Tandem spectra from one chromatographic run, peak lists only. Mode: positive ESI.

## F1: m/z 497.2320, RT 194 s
m/z       Abundance
===================
135.0862  100
173.1021  45
209.1234  22
114.0952  20
107.0541  12
437.2099  12
287.3266  6
117.0733  6
145.0696  6
239.0704  5
71.0868   5
81.0744   5
438.2044  5
219.1600  4
175.1344  4

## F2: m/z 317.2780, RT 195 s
m/z       Abundance
===================
95.0899   100
81.0726   72
109.1067  54
71.0899   15
77.0441   15
83.0906   14
107.0855  13
93.0750   11
82.0772   11
96.0942   11
91.0626   10
274.1430  9
67.0592   9
67.0537   9
88.0803   8
212.8760  8
79.0572   7
278.8863  7
85.1062   7
307.3336  7
156.1442  7
130.0812  7
213.9165  7
279.8821  7
123.1233  7
129.0720  7
145.1121  7
196.8872  6
160.1302  6
204.1930  6
154.0748  5
141.0736  5
135.1264  5
299.3298  5
110.0650  5
106.0718  4

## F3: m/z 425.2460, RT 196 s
m/z       Abundance
===================
425.2442  100
259.1039  73
231.1419  13
313.1891  10
205.0895  8
260.1121  7
300.1790  6
259.1491  6
321.0655  5
231.1058  4
241.0952  4
245.1595  3
217.1276  3
302.1975  3
408.0912  3

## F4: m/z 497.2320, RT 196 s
m/z       Abundance
===================
135.0856  100
173.1012  40
114.0964  33
107.0523  22
497.2325  22
437.2027  22
209.1246  16
174.1050  14
173.0889  14
423.1823  13
145.0734  12
306.9866  11
423.2056  10
148.0893  10
91.0572   9
128.0698  8
210.1304  8
95.0939   8
134.1039  7
129.0774  7
86.0963   7
172.0062  6
172.9539  6
116.0616  6
117.0785  5
372.0925  5
438.2164  5
136.0922  5
288.1602  5
152.1005  4
195.1533  4
216.1125  4
185.0653  4

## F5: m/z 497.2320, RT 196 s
m/z       Abundance
===================
135.0869  100
173.1034  49
114.0962  41
209.1257  35
437.2061  21
285.2478  14
497.2359  13
376.0576  12
136.0902  10
107.0548  10
424.1799  9
95.0877   9
191.1231  9
115.0999  8
281.1078  7
135.1090  7
145.0709  6
121.0666  6
216.0271  6
80.0544   5
286.2592  5
346.3804  5
438.2045  5
186.1345  5
423.2000  5
372.3398  5
383.2697  5
423.1770  5
161.0224  4

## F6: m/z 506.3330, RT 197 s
m/z       Abundance
===================
506.3348  100
137.0732  59
308.1341  13
290.1213  6
405.2130  4
147.0541  4
264.1198  3
131.0998  3
138.0783  3
250.1011  3
183.1315  3
364.2540  3
309.1313  3
131.0819  2

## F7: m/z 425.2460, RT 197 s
m/z       Abundance
===================
425.2444  100
259.1037  51
321.0657  21
260.1054  14
205.0943  11
313.1844  11
231.1449  9
362.0903  8
264.9936  8
95.0912   6
163.0837  6
314.1926  6
279.0123  6
301.1940  6
241.0994  6
136.0566  6
232.1538  5
301.1774  5
259.1414  5
252.9941  5
407.2235  5
152.0266  4
351.8252  4
97.1011   4
105.0331  4
260.1452  4
231.1078  4
408.0938  4
222.9986  4
188.1173  4
261.1111  3
233.0172  3
301.1655  3
191.0701  3
147.0470  3
218.1334  3

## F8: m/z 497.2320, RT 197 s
m/z       Abundance
===================
114.0962  100
135.0855  75
285.2531  43
107.0532  33
454.1746  28
173.0998  24
145.0721  19
130.0680  18
209.1236  18
169.1108  18
103.0547  15
423.1951  15
162.1037  15
173.1120  14
437.2011  13
174.0982  13
107.0869  13
99.0705   12
438.2075  11
265.1676  11
222.0970  11
168.0843  10
91.0628   9
183.1007  8
165.1173  8
142.0524  7
154.0901  7
294.1223  7
70.0730   7
110.0766  7
182.0028  7
190.0084  7
203.1076  6
249.1692  6
194.0472  6
408.1736  6

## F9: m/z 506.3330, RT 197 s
m/z       Abundance
===================
506.3361  100
137.0732  50
308.1314  13
290.1244  7
392.2491  6
364.2601  5
309.1324  5
248.1093  4
138.0756  2

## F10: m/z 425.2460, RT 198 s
m/z       Abundance
===================
425.2398  100
259.1025  66
321.0648  27
416.2346  18
278.0050  14
158.9474  13
91.0564   13
264.9978  12
388.0621  12
183.0138  11
226.9858  11
205.0876  10
146.9915  10
347.8315  10
252.9901  9
364.2333  9
107.0903  9
224.9641  9
333.3479  9
149.0642  8
388.1125  8
207.0000  8
389.0728  8
304.0377  8
348.8240  8
304.1190  8
129.0790  7
300.1871  7
314.1930  7
362.0995  7
113.9660  7
231.1136  7
270.1190  7
360.6508  7
207.9430  7
407.2219  7

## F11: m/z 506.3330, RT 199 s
m/z       Abundance
===================
506.3340  100
137.0744  27
308.1328  11
290.1201  6
364.2555  5
392.2485  5
248.1094  2
266.1187  2
309.1360  2
409.2830  2
488.3202  1
152.0334  1

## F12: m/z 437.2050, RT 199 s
m/z       Abundance
===================
437.2061  100
299.2686  23
268.2703  9
95.0867   8
81.0746   5
191.0787  4
97.1067   3
109.1040  3
111.1218  3
85.1082   2
155.0181  2
67.0539   2
184.1107  2
207.2290  2
97.1154   2
420.0724  2
131.0892  2
143.0923  2
135.1251  2
206.0654  2
303.1326  1
148.1077  1
137.1173  1
220.0352  1
79.0590   1
98.9909   1
264.2545  1
141.0721  1
279.1938  1

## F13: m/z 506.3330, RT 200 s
m/z       Abundance
===================
506.3356  100
137.0742  44
308.1323  15
392.2549  5
290.1194  4
364.2592  4
138.0803  2
194.0495  2
266.1205  2

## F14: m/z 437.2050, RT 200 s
m/z       Abundance
===================
437.2070  100
299.2679  10
268.2675  5
303.1294  3
109.1038  2
95.0883   2
155.0164  2
221.2035  1
81.0750   1
173.1438  1
211.1212  1
107.0775  1
98.9887   1
136.0685  1
71.0897   1
83.0902   1
86.0684   1
108.0845  1
166.0903  1
233.1204  1
256.1446  1
111.1214  1
136.1134  1
305.1300  1
389.2169  1
434.7452  1
149.0761  1
221.1093  1
91.0614   1
304.1172  1
260.9957  1
106.9922  1
181.0896  1
136.0814  1
187.1300  1
206.0252  1

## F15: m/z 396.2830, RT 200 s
m/z       Abundance
===================
142.0539  100
324.1262  31
338.8603  19
225.0210  18
299.8641  17
378.2724  15
182.1119  14
318.8684  14
124.0406  14
295.2440  14
217.8874  12
241.1106  11
334.2416  11
379.2567  10
239.9346  10
187.1207  9
268.1194  9
208.1292  9
132.0622  9
213.1072  9
208.0967  8
128.0552  8
263.9608  8
143.0812  8
68.9993   7
74.0645   7
118.9106  7
249.0161  7
110.1029  7
194.9328  7
123.0995  6
189.1185  6
335.2967  6
97.0688   6
146.0778  6
196.9878  6

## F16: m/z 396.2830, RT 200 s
m/z       Abundance
===================
142.0518  100
119.0902  25
334.2803  22
91.0563   20
124.0448  20
194.0664  14
352.2441  14
239.9362  13
115.0568  13
84.0475   12
56.0503   11
193.1063  10
145.0979  10
145.1092  9
162.0983  9
194.1123  9
121.1036  8
253.0134  8
166.9632  8
318.2188  7
200.1154  7
134.0768  7
378.2921  6
379.2518  6
93.0740   6
130.0662  6
167.0654  6
234.1222  6
289.1159  6
319.7322  6
98.9956   6
267.1469  6
291.8382  6
157.1062  6
141.1076  5
131.0966  5

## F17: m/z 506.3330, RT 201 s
m/z       Abundance
===================
506.3343  100
137.0738  36
308.1331  11
364.2557  6
290.1219  5
392.2444  4
248.1100  4
266.1226  3
152.0365  2
194.0470  2
366.4356  2
393.2535  2
374.2321  2
186.1012  1

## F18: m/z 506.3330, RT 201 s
m/z       Abundance
===================
506.3374  100
137.0738  46
308.1334  17
392.2516  7
138.0767  6
290.1229  5
364.2552  5
266.1158  5
152.0421  3
409.2718  2
488.3143  2
194.0480  2

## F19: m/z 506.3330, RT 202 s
m/z       Abundance
===================
506.3362  100
137.0740  55
308.1358  11
392.2499  5
290.1186  5
364.2600  5
248.1078  4
138.0791  3
228.1371  2

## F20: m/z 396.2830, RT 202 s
m/z       Abundance
===================
142.0526  100
241.9376  36
67.0567   30
366.2373  25
141.0725  22
293.2139  18
92.0655   18
306.1885  17
113.1136  17
277.1851  17
119.0914  17
147.0898  16
131.0732  16
143.0554  16
218.8701  14
147.0553  13
165.0761  13
378.2987  13
145.0761  12
169.9813  12
223.1428  12
84.0499   12
120.0699  12
97.0369   11
120.0982  11
187.9903  11
220.1174  11
336.8885  11
229.8449  11
181.1109  10
167.0684  10
236.0960  10
288.9142  10
136.0457  10
136.1200  10
273.9092  10

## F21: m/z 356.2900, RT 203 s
m/z       Abundance
===================
74.0644   100
102.0605  89
120.0701  69
81.0742   32
93.0738   30
107.0916  25
95.0904   22
79.0562   20
103.0590  18
91.0606   18
121.1078  17
172.1216  14
83.0894   10
148.0826  9
260.8958  9
137.1010  9
112.0786  8
84.0479   8
227.8958  8
340.2793  7
123.1191  7
209.1317  7
95.1323   7
158.0984  5
77.0397   5
109.1061  5
117.0627  5
122.1054  5
99.0146   5
171.1210  5
125.0975  5
315.1307  4
278.8995  4

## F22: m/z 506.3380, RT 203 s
m/z       Abundance
===================
506.3351  100
137.0736  57
392.2541  10
364.2580  8
290.1237  7
308.1306  5
248.1090  3
266.1259  3

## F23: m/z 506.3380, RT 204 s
m/z       Abundance
===================
506.3358  100
137.0742  54
308.1311  10
392.2505  6
364.2578  5
248.1113  5
290.1165  3
266.1158  3
351.0284  2
409.2841  2

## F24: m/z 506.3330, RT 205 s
m/z       Abundance
===================
506.3357  100
137.0737  71
308.1356  12
392.2540  6
290.1160  5
249.1054  4
364.2513  3
138.0817  3
266.1144  3
393.2614  3

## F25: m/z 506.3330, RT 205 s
m/z       Abundance
===================
506.3331  100
137.0749  80
308.1311  14
125.0599  10
290.1228  10
138.0763  10
392.2506  8
364.2587  6
248.1039  6
147.0552  5
152.0352  4
137.1011  4
194.0508  3
266.1196  3

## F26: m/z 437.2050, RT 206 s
m/z       Abundance
===================
437.2058  100
173.1425  19
303.1284  13
279.9737  10
232.1418  9
299.2707  9
186.1047  7
131.0867  6
259.1026  6
332.8635  6
108.0823  5
237.9333  5
235.0821  5
137.0890  4
268.9973  4
105.0742  4
130.0759  4
208.1786  4
247.0283  4
115.0551  4
222.1628  4
395.2553  4
195.0216  4
260.1729  4
243.1514  4
284.1132  4
316.9007  4
167.0478  3
216.1120  3
220.1103  3
224.1137  3
376.1247  3
112.0375  3
146.0964  3
232.1058  3
421.3262  3

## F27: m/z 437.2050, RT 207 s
m/z       Abundance
===================
437.2089  100
376.2943  34
270.1551  34
299.2639  29
319.3098  26
105.0695  20
303.1365  19
287.1637  18
250.9874  17
259.1016  17
95.0903   16
268.2743  15
104.0642  13
292.9805  12
348.1688  12
308.2678  12
320.2465  11
109.1022  11
123.1192  11
151.9593  11
155.0131  11
169.0981  11
167.0888  11
220.0100  11
361.1284  10
147.0612  10
89.0636   9
153.0830  9
121.0854  9
275.1261  9
144.0982  8
106.0401  8
121.0719  8
265.0540  8
304.0151  8
318.2505  8

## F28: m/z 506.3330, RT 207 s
m/z       Abundance
===================
506.3382  100
137.0737  58
392.2457  14
138.0777  12
120.0564  12
407.7912  12
71.0525   11
308.1274  10
171.1259  9
234.1603  8
152.0386  7
206.1272  7
290.1262  6
425.1887  6
364.2646  6
266.1140  6
154.1301  5
144.0892  5
488.3187  5
353.0324  5
194.8347  4
257.0938  4
250.1923  4
369.1340  4
146.0698  3
147.0759  3
299.1356  3
409.9496  3
449.2736  3
267.1274  3
315.1094  3
206.1588  3
405.4395  3
95.0924   3
236.2142  3
248.1206  3

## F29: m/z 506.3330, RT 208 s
m/z       Abundance
===================
506.3333  100
137.0745  32
308.1303  28
410.7788  10
339.0557  9
392.2535  7
209.0750  6
429.7935  6
169.1067  5
291.1296  5
425.8112  5
95.0493   5
365.2485  5
238.1709  5
138.0771  4
195.1141  4
248.1106  4
407.8007  4
400.2819  4
249.1706  4
129.0831  4
259.9599  4
489.3524  4
166.9747  3
192.1373  3
389.1737  3
305.1743  3
273.0439  3
394.2554  3
309.1891  3
136.0638  3
265.1605  3
342.1340  3
207.0999  3
93.0736   3
139.0564  3

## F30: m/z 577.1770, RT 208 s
m/z       Abundance
===================
228.0944  100
350.0936  69
443.1058  36
577.1837  33
229.0977  22
352.0834  16
210.0828  13
351.0883  13
374.0883  13
382.2460  12
467.1548  8
436.1418  8
559.1552  7
416.1012  7
122.0672  7
315.0468  7
215.1219  7
238.1895  7
182.1229  7
392.1155  7
493.1273  7
497.1871  7
154.0860  7
523.1343  6
403.1004  6
391.1158  6
141.9806  6
560.1498  6
290.1833  6
444.1240  6
445.1314  6
111.1109  5
169.1086  5
376.0727  5
79.0553   5
376.1056  5

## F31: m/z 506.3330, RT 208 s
m/z       Abundance
===================
506.3337  100
137.0754  46
299.1566  15
302.8462  12
429.3418  12
426.7862  10
91.0594   9
308.1398  9
488.3336  8
392.2569  7
136.0833  7
248.1108  7
81.0487   7
137.0604  7
425.8077  7
207.0784  6
386.0700  6
405.8020  6
250.1272  6
180.0880  6
431.3528  5
357.1042  5
124.0786  5
146.0625  5
182.1242  5
231.0733  5
309.1411  5
130.0923  5
146.1003  5
150.1014  5
426.8127  5
170.1618  4
221.1289  4
267.1483  4
291.1180  4
344.8798  4

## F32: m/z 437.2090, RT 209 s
m/z       Abundance
===================
437.2088  100
259.1049  23
119.0913  21
223.1010  17
223.1538  15
303.1286  15
299.2661  14
263.1367  13
185.1267  13
250.9915  10
397.8663  10
291.0053  10
229.1273  8
86.0688   8
100.1176  8
202.0373  8
210.0959  8
288.8189  8
121.1004  8
278.8528  8
137.1162  7
172.0987  7
197.0730  7
135.0833  7
142.0525  7
169.9989  7
360.0307  6
320.0131  6
390.0969  6
279.1951  6
297.1780  6
351.1366  6
148.0128  6
218.0977  6
118.0683  6
149.1181  6

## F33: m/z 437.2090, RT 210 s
m/z       Abundance
===================
437.2040  100
259.1035  47
84.0915   20
131.0764  14
303.1277  13
208.1736  12
117.0663  11
81.0743   9
353.0256  9
162.0968  9
129.0716  9
208.0861  8
228.1237  8
95.0880   8
243.1097  8
96.0471   7
228.1024  7
376.3116  6
124.0898  6
210.1297  6
273.1519  6
406.2213  6
224.8332  5
356.8464  5
237.9401  5
332.2534  5
153.0359  4
213.0903  4
144.0790  4
148.0624  4
159.0452  4
182.1572  4
299.2696  4
225.1568  4
258.1177  4
276.7382  4

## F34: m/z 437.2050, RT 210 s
m/z       Abundance
===================
437.2061  100
259.1026  19
303.1487  12
268.2648  11
334.1455  11
146.0655  8
83.0521   7
210.1099  7
215.0900  7
121.0982  6
294.9766  6
433.2120  6
163.0426  6
138.1194  6
255.1425  6
184.1234  5
195.1237  5
421.4403  5
81.0753   4
198.1025  4
238.9573  4
330.8671  4
77.0464   4
135.0542  4
251.1945  4
118.0701  4
174.0935  4
178.1262  4
260.1042  4
326.2549  4
366.3072  4
377.9958  4
100.1209  4
246.9024  4
336.2441  4
119.0548  3

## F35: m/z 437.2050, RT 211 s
m/z       Abundance
===================
437.2070  100
299.2562  24
303.1283  22
227.0560  20
280.1695  13
154.1218  10
260.1053  10
259.0997  9
91.0584   9
184.1193  8
299.2971  8
241.0980  7
358.7583  7
325.1801  6
135.0700  6
147.0499  6
142.0147  5
106.0752  5
149.0659  4
430.6841  4
252.2390  4
394.2893  4
172.0119  4
149.1016  4
206.1139  4
213.0339  4
173.1088  4
225.9894  4
257.1295  4
288.9855  4
293.0580  4
413.2202  4
304.1385  3
364.0098  3
74.0195   3
128.1140  3

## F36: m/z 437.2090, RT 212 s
m/z       Abundance
===================
437.2056  100
259.1030  16
160.1047  15
303.1528  13
241.0907  11
137.0867  11
295.9456  11
145.0748  9
217.1095  8
376.2847  7
149.0625  7
194.1084  7
184.9421  5
173.1013  5
375.7194  5
159.9888  5
258.1504  5
376.1201  5
311.1727  5
209.1218  4
129.0751  4
131.0863  4
132.0541  4
272.7503  4
197.1074  4
163.0765  3
168.1045  3
180.1404  3
213.1123  3
264.0868  3
278.1350  3
418.2313  3
128.0615  3
236.1719  3
305.0879  3
325.2125  3

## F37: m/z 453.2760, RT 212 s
m/z       Abundance
===================
259.1007  100
453.2813  38
149.0633  33
260.1077  30
105.1000  19
134.0367  16
245.1234  13
238.0634  12
375.8317  12
156.0134  12
82.0696   10
151.0146  10
290.9954  10
77.0390   10
161.0792  9
194.1304  9
168.0963  8
307.0068  8
255.0676  8
370.0231  8
310.0934  8
265.9803  7
317.1167  7
238.0755  7
131.0870  7
109.0676  7
134.9235  7
186.0170  7
204.0917  7
356.2450  7
405.2363  7
157.2046  6
169.0839  6
183.1093  6
198.1078  6
200.1581  6

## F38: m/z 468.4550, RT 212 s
m/z       Abundance
===================
311.3051  100
102.0961  28
368.3580  26
312.3069  21
368.3802  18
84.0854   9
163.0736  7
95.0895   6
117.0772  5
345.3315  5
79.0590   5
91.0620   4
96.0914   4
159.1198  4

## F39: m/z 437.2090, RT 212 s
m/z       Abundance
===================
437.2111  100
308.1166  17
313.0811  12
196.0750  11
81.0798   11
229.1224  10
377.2899  10
210.1551  9
222.1406  9
318.3405  8
358.2131  7
221.1338  7
267.2114  7
158.0625  7
185.1429  7
246.1400  7
107.0566  6
153.0731  6
183.1258  6
71.0889   6
118.0719  6
148.0962  6
250.9828  6
273.1149  6
286.1773  6
210.1394  6
123.0625  6
132.0520  6
81.0370   5
84.0447   5
134.0986  5
157.1028  5
181.0300  5
305.0897  5
132.0698  5
152.0201  5

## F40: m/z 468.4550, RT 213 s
m/z       Abundance
===================
311.3026  100
368.3661  62
312.3076  34
102.0935  32
230.2550  19
369.3733  13
95.0868   7
143.0891  7
348.8309  7
328.3376  7
109.1074  6
91.0579   6
84.0889   5
195.1288  5
99.0493   5
333.8276  4
135.1207  4
